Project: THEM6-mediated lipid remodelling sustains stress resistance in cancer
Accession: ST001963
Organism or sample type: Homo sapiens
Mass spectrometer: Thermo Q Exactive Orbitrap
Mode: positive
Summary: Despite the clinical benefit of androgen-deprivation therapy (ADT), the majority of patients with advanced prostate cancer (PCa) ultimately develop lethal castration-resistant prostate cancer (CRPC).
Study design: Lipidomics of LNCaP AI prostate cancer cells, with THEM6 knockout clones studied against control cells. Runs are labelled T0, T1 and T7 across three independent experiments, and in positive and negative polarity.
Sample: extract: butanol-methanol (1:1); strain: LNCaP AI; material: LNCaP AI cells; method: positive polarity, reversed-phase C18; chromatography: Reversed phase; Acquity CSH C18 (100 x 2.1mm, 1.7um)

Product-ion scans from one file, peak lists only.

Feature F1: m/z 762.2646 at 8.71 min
mz = 86.0964; I = 2 / mz = 184.0733; I = 100 / mz = 185.0768; I = 17 / mz = 186.0778; I = 3

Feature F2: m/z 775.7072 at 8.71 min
mz = 57.0267; I = 40 / mz = 63.0578; I = 42 / mz = 109.0071; I = 48 / mz = 140.1023; I = 53 / mz = 140.8138; I = 57 / mz = 163.0738; I = 54 / mz = 184.0747; I = 100 / mz = 294.0465; I = 55 / mz = 301.2910; I = 55 / mz = 368.2469; I = 54

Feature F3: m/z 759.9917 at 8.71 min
mz = 86.0964; I = 2 / mz = 184.0732; I = 100

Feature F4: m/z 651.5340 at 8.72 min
mz = 73.9458; I = 22 / mz = 107.0858; I = 27 / mz = 112.8945; I = 25 / mz = 295.1283; I = 26 / mz = 416.3874; I = 25 / mz = 519.1107; I = 28 / mz = 651.5343; I = 100

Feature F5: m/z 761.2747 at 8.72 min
mz = 86.0964; I = 2 / mz = 184.0734; I = 100 / mz = 185.0769; I = 7

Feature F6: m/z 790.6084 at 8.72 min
mz = 81.0699; I = 4 / mz = 83.0856; I = 3 / mz = 95.0856; I = 5 / mz = 97.1013; I = 4 / mz = 109.1013; I = 3 / mz = 184.0734; I = 6 / mz = 265.2528; I = 5 / mz = 352.2852; I = 4 / mz = 605.5508; I = 100 / mz = 606.5555; I = 3

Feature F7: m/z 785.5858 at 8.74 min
mz = 86.0964; I = 2 / mz = 184.0733; I = 100

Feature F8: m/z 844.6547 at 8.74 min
mz = 184.0735; I = 100 / mz = 786.5963; I = 6

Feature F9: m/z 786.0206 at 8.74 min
mz = 184.0733; I = 100

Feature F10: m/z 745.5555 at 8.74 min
mz = 184.0734; I = 100 / mz = 185.0769; I = 15 / mz = 314.2777; I = 6 / mz = 315.2818; I = 2 / mz = 603.5236; I = 2 / mz = 604.5273; I = 13

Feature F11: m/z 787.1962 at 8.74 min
mz = 86.0964; I = 2 / mz = 184.0733; I = 100 / mz = 185.0768; I = 5

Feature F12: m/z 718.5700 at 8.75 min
mz = 184.0734; I = 100 / mz = 577.5175; I = 10

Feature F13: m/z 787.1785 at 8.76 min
mz = 86.0964; I = 2 / mz = 184.0733; I = 100 / mz = 185.0768; I = 5

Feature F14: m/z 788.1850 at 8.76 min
mz = 86.0964; I = 2 / mz = 184.0734; I = 100 / mz = 185.0769; I = 16 / mz = 186.0777; I = 3

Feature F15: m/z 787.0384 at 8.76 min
mz = 86.0965; I = 2 / mz = 184.0734; I = 100 / mz = 185.0769; I = 3

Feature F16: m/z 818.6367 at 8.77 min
mz = 184.0734; I = 100 / mz = 633.5703; I = 13 / mz = 677.5518; I = 34 / mz = 760.5872; I = 11

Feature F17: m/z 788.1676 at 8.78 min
mz = 86.0965; I = 2 / mz = 184.0734; I = 100 / mz = 185.0768; I = 16 / mz = 186.0778; I = 3

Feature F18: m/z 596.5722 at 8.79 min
mz = 59.0607; I = 100 / mz = 149.1851; I = 4 / mz = 162.0466; I = 4 / mz = 264.7417; I = 3

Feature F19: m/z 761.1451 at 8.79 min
mz = 86.0964; I = 2 / mz = 184.0734; I = 100 / mz = 185.0768; I = 4

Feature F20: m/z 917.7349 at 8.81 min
mz = 79.8744; I = 3 / mz = 117.9406; I = 3 / mz = 184.0734; I = 100 / mz = 220.2178; I = 4 / mz = 224.0699; I = 4 / mz = 237.7374; I = 4 / mz = 657.5822; I = 6 / mz = 786.5929; I = 21

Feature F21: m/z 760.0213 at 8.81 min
mz = 184.0734; I = 100

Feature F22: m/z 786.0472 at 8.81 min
mz = 184.0735; I = 100

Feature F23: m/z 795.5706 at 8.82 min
mz = 184.0734; I = 100 / mz = 185.0769; I = 8 / mz = 654.5536; I = 18

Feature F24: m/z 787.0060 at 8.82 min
mz = 184.0733; I = 100 / mz = 185.0768; I = 2

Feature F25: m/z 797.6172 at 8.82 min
mz = 184.0734; I = 100 / mz = 185.0772; I = 12

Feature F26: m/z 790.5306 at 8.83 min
mz = 120.9662; I = 5 / mz = 164.0084; I = 13 / mz = 184.0734; I = 100 / mz = 185.0769; I = 41 / mz = 186.0779; I = 36 / mz = 187.0816; I = 8 / mz = 265.2528; I = 4 / mz = 605.5505; I = 68 / mz = 649.5162; I = 21 / mz = 747.4944; I = 5

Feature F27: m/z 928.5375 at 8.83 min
mz = 78.8989; I = 6 / mz = 86.0965; I = 13 / mz = 146.9824; I = 54 / mz = 541.6548; I = 8 / mz = 567.9038; I = 9 / mz = 584.8441; I = 9 / mz = 625.5171; I = 61 / mz = 749.5117; I = 72 / mz = 808.5826; I = 100

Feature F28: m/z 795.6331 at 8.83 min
mz = 184.0735; I = 100 / mz = 185.0772; I = 10 / mz = 654.5556; I = 18

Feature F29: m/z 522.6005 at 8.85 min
mz = 111.9605; I = 1 / mz = 264.2713; I = 3 / mz = 265.2724; I = 3 / mz = 266.2754; I = 3 / mz = 355.6586; I = 2 / mz = 522.5975; I = 100

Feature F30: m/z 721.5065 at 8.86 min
mz = 59.0607; I = 71 / mz = 184.0734; I = 100 / mz = 185.0767; I = 12 / mz = 579.5251; I = 3 / mz = 580.5313; I = 11

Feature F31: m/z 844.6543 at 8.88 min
mz = 184.0736; I = 100 / mz = 323.6959; I = 2 / mz = 659.5858; I = 11 / mz = 695.3944; I = 2 / mz = 786.6013; I = 13

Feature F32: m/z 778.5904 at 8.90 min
mz = 74.0965; I = 4 / mz = 116.1435; I = 100 / mz = 184.0738; I = 3

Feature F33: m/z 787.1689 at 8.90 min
mz = 86.0964; I = 2 / mz = 184.0734; I = 100 / mz = 185.0768; I = 5

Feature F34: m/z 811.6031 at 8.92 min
mz = 184.0734; I = 100 / mz = 185.0767; I = 6

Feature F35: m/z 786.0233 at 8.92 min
mz = 184.0734; I = 100

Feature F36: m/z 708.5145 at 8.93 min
mz = 130.1244; I = 7 / mz = 201.1971; I = 7 / mz = 292.8289; I = 9 / mz = 348.7048; I = 9 / mz = 495.2646; I = 35 / mz = 542.7153; I = 8 / mz = 551.3282; I = 100 / mz = 568.3630; I = 9 / mz = 607.3942; I = 79 / mz = 663.4550; I = 49

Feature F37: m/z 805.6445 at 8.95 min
mz = 88.1125; I = 12 / mz = 138.1492; I = 9 / mz = 163.1932; I = 8 / mz = 198.9631; I = 8 / mz = 334.3418; I = 9 / mz = 449.5018; I = 9 / mz = 479.7822; I = 9 / mz = 577.5198; I = 100 / mz = 620.5652; I = 13

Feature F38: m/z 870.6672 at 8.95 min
mz = 109.9587; I = 5 / mz = 184.0732; I = 100 / mz = 297.7373; I = 6 / mz = 366.6581; I = 6 / mz = 526.0335; I = 6

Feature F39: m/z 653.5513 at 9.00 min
mz = 53.3822; I = 13 / mz = 59.8668; I = 14 / mz = 91.0545; I = 16 / mz = 91.3659; I = 26 / mz = 157.6664; I = 16 / mz = 199.3526; I = 17 / mz = 200.7216; I = 18 / mz = 367.3208; I = 31 / mz = 653.5464; I = 100

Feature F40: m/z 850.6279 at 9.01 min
mz = 95.0819; I = 5 / mz = 135.9440; I = 5 / mz = 184.0735; I = 100 / mz = 300.9939; I = 6 / mz = 341.6897; I = 5 / mz = 435.9882; I = 5 / mz = 469.1635; I = 6 / mz = 656.4458; I = 6

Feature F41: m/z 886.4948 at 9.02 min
mz = 136.0465; I = 4 / mz = 165.8845; I = 4 / mz = 323.8717; I = 5 / mz = 476.8164; I = 5 / mz = 514.3135; I = 5 / mz = 742.5450; I = 6 / mz = 757.5984; I = 5 / mz = 788.5178; I = 100

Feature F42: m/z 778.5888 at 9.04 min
mz = 116.1435; I = 100 / mz = 184.0735; I = 27 / mz = 185.0763; I = 4

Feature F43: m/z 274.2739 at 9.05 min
mz = 106.0858; I = 1 / mz = 185.8910; I = 1 / mz = 274.2740; I = 100

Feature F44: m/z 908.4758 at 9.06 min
mz = 77.9320; I = 4 / mz = 158.8386; I = 5 / mz = 172.1784; I = 5 / mz = 205.9458; I = 5 / mz = 340.0148; I = 5 / mz = 386.8656; I = 5 / mz = 788.5184; I = 100 / mz = 826.7289; I = 5 / mz = 888.6317; I = 5

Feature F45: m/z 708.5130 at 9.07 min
mz = 78.0062; I = 4 / mz = 187.2405; I = 4 / mz = 250.0882; I = 4 / mz = 469.2848; I = 4 / mz = 495.2655; I = 44 / mz = 551.3311; I = 85 / mz = 607.3904; I = 100 / mz = 663.4558; I = 73

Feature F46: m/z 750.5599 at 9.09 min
mz = 88.1122; I = 100 / mz = 184.0738; I = 4

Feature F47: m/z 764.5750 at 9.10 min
mz = 102.1279; I = 100 / mz = 184.0736; I = 5

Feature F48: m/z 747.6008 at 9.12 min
mz = 184.0733; I = 100 / mz = 185.0770; I = 30 / mz = 186.0776; I = 18 / mz = 606.5456; I = 7 / mz = 747.6034; I = 5

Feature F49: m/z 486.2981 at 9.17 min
mz = 56.9382; I = 64 / mz = 90.9900; I = 88 / mz = 114.0227; I = 91 / mz = 177.9099; I = 100 / mz = 179.7928; I = 85 / mz = 200.0074; I = 89 / mz = 315.8069; I = 97 / mz = 373.1454; I = 97

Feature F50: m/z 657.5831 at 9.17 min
mz = 91.8932; I = 17 / mz = 128.1688; I = 20 / mz = 369.3350; I = 29 / mz = 412.3191; I = 24 / mz = 492.4739; I = 24 / mz = 657.5773; I = 100

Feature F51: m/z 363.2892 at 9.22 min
mz = 56.0316; I = 51 / mz = 67.0544; I = 66 / mz = 70.8802; I = 66 / mz = 74.9141; I = 68 / mz = 129.0556; I = 100

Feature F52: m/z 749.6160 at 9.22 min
mz = 88.1121; I = 8 / mz = 164.0079; I = 3 / mz = 184.0734; I = 100 / mz = 185.0769; I = 34 / mz = 186.0781; I = 27 / mz = 187.0814; I = 3 / mz = 706.4803; I = 5 / mz = 749.6183; I = 3

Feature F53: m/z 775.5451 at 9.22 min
mz = 184.0734; I = 100 / mz = 185.0769; I = 12

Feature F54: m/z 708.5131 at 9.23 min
mz = 139.1402; I = 17 / mz = 168.8879; I = 17 / mz = 223.7704; I = 17 / mz = 345.1002; I = 17 / mz = 495.2654; I = 30 / mz = 527.9579; I = 18 / mz = 551.3279; I = 82 / mz = 607.3873; I = 100 / mz = 647.9139; I = 17 / mz = 663.4479; I = 62

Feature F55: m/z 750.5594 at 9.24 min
mz = 88.1122; I = 100 / mz = 184.0735; I = 17 / mz = 185.0765; I = 5 / mz = 186.0782; I = 8

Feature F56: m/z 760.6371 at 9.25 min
mz = 184.0735; I = 100 / mz = 185.0770; I = 2

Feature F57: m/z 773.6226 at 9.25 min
mz = 184.0734; I = 100 / mz = 185.0771; I = 12 / mz = 186.0783; I = 3 / mz = 632.5592; I = 3 / mz = 773.6278; I = 3

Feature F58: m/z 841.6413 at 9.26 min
mz = 63.0082; I = 2 / mz = 156.8599; I = 3 / mz = 184.0734; I = 100 / mz = 185.0772; I = 29 / mz = 186.0778; I = 14 / mz = 241.1115; I = 3 / mz = 252.2445; I = 3 / mz = 277.9575; I = 3 / mz = 350.9525; I = 3

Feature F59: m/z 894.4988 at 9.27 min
mz = 187.2355; I = 7 / mz = 303.7469; I = 7 / mz = 634.5807; I = 8 / mz = 705.7710; I = 9 / mz = 774.7427; I = 7 / mz = 796.5206; I = 100

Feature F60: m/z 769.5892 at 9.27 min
mz = 86.0964; I = 5 / mz = 146.9816; I = 3 / mz = 184.0734; I = 100 / mz = 564.5429; I = 3 / mz = 628.5400; I = 2 / mz = 629.5497; I = 38 / mz = 710.5147; I = 9 / mz = 769.5852; I = 6

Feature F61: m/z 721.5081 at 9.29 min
mz = 59.0608; I = 19 / mz = 184.0735; I = 100 / mz = 185.0768; I = 11

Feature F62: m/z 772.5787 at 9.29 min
mz = 184.0734; I = 100

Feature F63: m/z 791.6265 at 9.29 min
mz = 86.0965; I = 3 / mz = 151.9055; I = 2 / mz = 184.0734; I = 100 / mz = 185.0770; I = 27 / mz = 186.0774; I = 18 / mz = 595.7709; I = 2

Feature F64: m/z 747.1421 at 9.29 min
mz = 184.0733; I = 100 / mz = 185.0767; I = 5

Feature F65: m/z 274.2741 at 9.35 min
mz = 91.3751; I = 2 / mz = 177.1493; I = 1 / mz = 274.2740; I = 100

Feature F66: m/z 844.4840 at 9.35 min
mz = 59.9248; I = 2 / mz = 59.9721; I = 3 / mz = 167.9784; I = 3 / mz = 475.7422; I = 3 / mz = 746.3835; I = 5 / mz = 746.5063; I = 100

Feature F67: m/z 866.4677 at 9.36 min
mz = 69.5850; I = 2 / mz = 80.4716; I = 3 / mz = 85.5524; I = 3 / mz = 184.0734; I = 100 / mz = 185.0774; I = 12 / mz = 746.5069; I = 52

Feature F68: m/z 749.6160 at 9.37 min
mz = 88.1122; I = 13 / mz = 184.0733; I = 100 / mz = 185.0770; I = 36 / mz = 186.0779; I = 26 / mz = 263.2896; I = 2 / mz = 618.6851; I = 2 / mz = 749.6150; I = 4

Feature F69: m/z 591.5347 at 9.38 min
mz = 91.1197; I = 13 / mz = 95.0855; I = 23 / mz = 158.8360; I = 15 / mz = 193.9552; I = 17 / mz = 239.9187; I = 14 / mz = 344.0829; I = 16 / mz = 591.5331; I = 100

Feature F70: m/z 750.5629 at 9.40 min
mz = 88.1122; I = 100 / mz = 95.0857; I = 2 / mz = 120.9664; I = 7 / mz = 164.0085; I = 21 / mz = 184.0739; I = 9 / mz = 305.2869; I = 2 / mz = 441.2379; I = 5 / mz = 587.5378; I = 5 / mz = 609.5191; I = 7 / mz = 707.4983; I = 20

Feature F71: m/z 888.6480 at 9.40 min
mz = 63.0601; I = 5 / mz = 84.5836; I = 5 / mz = 84.7530; I = 5 / mz = 184.0734; I = 100

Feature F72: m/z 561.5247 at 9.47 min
mz = 93.0702; I = 82 / mz = 101.9538; I = 85 / mz = 120.9616; I = 71 / mz = 149.1321; I = 87 / mz = 153.0622; I = 77 / mz = 159.9781; I = 85 / mz = 259.9013; I = 84 / mz = 453.0550; I = 91 / mz = 542.6134; I = 100

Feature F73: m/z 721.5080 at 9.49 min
mz = 59.0607; I = 100 / mz = 104.0918; I = 6 / mz = 184.0732; I = 86 / mz = 185.0775; I = 5 / mz = 315.1043; I = 5 / mz = 351.7914; I = 6

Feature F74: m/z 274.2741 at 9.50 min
mz = 220.0756; I = 1 / mz = 246.0535; I = 1 / mz = 274.2740; I = 100

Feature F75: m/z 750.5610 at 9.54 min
mz = 88.1121; I = 100 / mz = 120.9664; I = 3 / mz = 164.0081; I = 13 / mz = 707.5034; I = 12

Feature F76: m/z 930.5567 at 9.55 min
mz = 146.9819; I = 28 / mz = 193.0314; I = 16 / mz = 224.2694; I = 16 / mz = 305.8522; I = 17 / mz = 450.8784; I = 18 / mz = 544.1188; I = 16 / mz = 627.5346; I = 64 / mz = 751.5198; I = 75 / mz = 810.5887; I = 100 / mz = 838.3943; I = 22

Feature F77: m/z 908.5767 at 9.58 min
mz = 146.9818; I = 57 / mz = 150.0215; I = 11 / mz = 244.1494; I = 13 / mz = 542.5568; I = 13 / mz = 627.5314; I = 71 / mz = 634.8251; I = 15 / mz = 742.8114; I = 14 / mz = 751.5282; I = 17 / mz = 810.6058; I = 100 / mz = 903.8517; I = 15

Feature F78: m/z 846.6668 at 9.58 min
mz = 95.0855; I = 2 / mz = 183.0598; I = 2 / mz = 184.0734; I = 100 / mz = 660.5969; I = 8 / mz = 661.6053; I = 38 / mz = 705.5777; I = 3 / mz = 788.6121; I = 9

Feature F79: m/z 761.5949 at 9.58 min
mz = 184.0735; I = 100 / mz = 185.0771; I = 13 / mz = 186.0780; I = 4

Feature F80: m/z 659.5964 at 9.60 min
mz = 95.0857; I = 14 / mz = 106.0651; I = 14 / mz = 150.1190; I = 11 / mz = 169.1572; I = 13 / mz = 225.1016; I = 15 / mz = 542.6074; I = 13 / mz = 543.8275; I = 13 / mz = 659.5950; I = 100

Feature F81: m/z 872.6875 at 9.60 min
mz = 87.9310; I = 4 / mz = 132.0353; I = 3 / mz = 184.0735; I = 100 / mz = 197.8813; I = 4 / mz = 201.9972; I = 4 / mz = 248.9681; I = 4 / mz = 441.3979; I = 4 / mz = 457.3971; I = 4 / mz = 503.8340; I = 4 / mz = 541.6008; I = 4

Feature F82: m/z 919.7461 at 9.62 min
mz = 177.1453; I = 6 / mz = 184.0732; I = 100 / mz = 219.2807; I = 6 / mz = 317.7372; I = 7 / mz = 542.2169; I = 10 / mz = 638.2995; I = 6 / mz = 734.0762; I = 7 / mz = 743.3548; I = 7 / mz = 788.6053; I = 12 / mz = 854.1564; I = 7

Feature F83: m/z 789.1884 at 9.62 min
mz = 86.0965; I = 2 / mz = 184.0734; I = 100 / mz = 185.0768; I = 6

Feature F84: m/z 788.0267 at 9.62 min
mz = 184.0734; I = 100

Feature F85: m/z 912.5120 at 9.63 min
mz = 71.9294; I = 4 / mz = 278.1914; I = 4 / mz = 289.2402; I = 4 / mz = 616.7126; I = 5 / mz = 814.5335; I = 100

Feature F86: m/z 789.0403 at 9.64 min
mz = 86.0964; I = 2 / mz = 184.0734; I = 100 / mz = 185.0769; I = 3

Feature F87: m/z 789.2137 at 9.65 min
mz = 86.0965; I = 2 / mz = 184.0734; I = 100 / mz = 185.0769; I = 5

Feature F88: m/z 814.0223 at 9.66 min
mz = 184.0735; I = 100

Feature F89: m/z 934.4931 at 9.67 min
mz = 92.0381; I = 5 / mz = 135.1346; I = 6 / mz = 146.9815; I = 6 / mz = 542.7924; I = 7 / mz = 543.3400; I = 6 / mz = 653.5441; I = 12 / mz = 814.5297; I = 100 / mz = 836.6073; I = 9

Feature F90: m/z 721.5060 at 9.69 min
mz = 50.8961; I = 4 / mz = 59.0607; I = 100 / mz = 109.0624; I = 6 / mz = 184.0736; I = 30 / mz = 245.9547; I = 5 / mz = 521.9863; I = 5

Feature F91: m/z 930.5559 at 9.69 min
mz = 86.0968; I = 18 / mz = 146.9818; I = 61 / mz = 357.9926; I = 18 / mz = 577.4708; I = 19 / mz = 625.9299; I = 17 / mz = 627.5277; I = 26 / mz = 641.6044; I = 19 / mz = 751.5233; I = 35 / mz = 759.3196; I = 19 / mz = 810.5888; I = 100

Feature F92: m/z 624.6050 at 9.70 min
mz = 59.0607; I = 100 / mz = 324.1257; I = 6 / mz = 407.0921; I = 6 / mz = 415.3967; I = 6 / mz = 509.6211; I = 6 / mz = 510.0365; I = 6 / mz = 514.2864; I = 7 / mz = 528.6627; I = 5 / mz = 547.8586; I = 6 / mz = 552.4505; I = 6

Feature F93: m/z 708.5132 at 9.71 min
mz = 56.9540; I = 17 / mz = 76.9410; I = 17 / mz = 96.9312; I = 22 / mz = 244.8545; I = 25 / mz = 356.9018; I = 23 / mz = 469.7290; I = 22 / mz = 541.3126; I = 21 / mz = 551.3274; I = 100 / mz = 607.3904; I = 92 / mz = 663.4539; I = 33

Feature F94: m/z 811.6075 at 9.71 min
mz = 86.0963; I = 2 / mz = 146.9819; I = 3 / mz = 184.0735; I = 100

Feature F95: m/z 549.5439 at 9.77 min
mz = 117.1253; I = 5 / mz = 236.2364; I = 37 / mz = 237.2408; I = 23 / mz = 253.2717; I = 9 / mz = 264.2686; I = 100 / mz = 265.2722; I = 85 / mz = 282.2800; I = 10 / mz = 297.9795; I = 6

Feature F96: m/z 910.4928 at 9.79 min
mz = 166.8459; I = 4 / mz = 167.9805; I = 5 / mz = 200.8602; I = 4 / mz = 225.0656; I = 4 / mz = 269.1164; I = 4 / mz = 272.7459; I = 4 / mz = 492.2376; I = 4 / mz = 593.2203; I = 6 / mz = 756.7396; I = 5 / mz = 790.5339; I = 100

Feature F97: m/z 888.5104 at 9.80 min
mz = 381.1026; I = 2 / mz = 406.9594; I = 2 / mz = 448.2028; I = 2 / mz = 624.8383; I = 2 / mz = 790.5336; I = 100 / mz = 791.5319; I = 2

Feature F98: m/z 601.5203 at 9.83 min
mz = 80.8839; I = 10 / mz = 81.0698; I = 16 / mz = 83.0854; I = 15 / mz = 89.0599; I = 16 / mz = 95.0855; I = 22 / mz = 133.0863; I = 22 / mz = 187.1635; I = 12 / mz = 601.5226; I = 100

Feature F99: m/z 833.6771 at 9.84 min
mz = 88.1122; I = 15 / mz = 143.9066; I = 7 / mz = 167.0080; I = 7 / mz = 184.0736; I = 10 / mz = 453.8332; I = 9 / mz = 554.6272; I = 8 / mz = 605.5500; I = 100 / mz = 635.6779; I = 8 / mz = 650.5869; I = 10 / mz = 774.5744; I = 10

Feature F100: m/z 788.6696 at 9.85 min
mz = 86.0964; I = 2 / mz = 184.0735; I = 100 / mz = 185.0772; I = 2
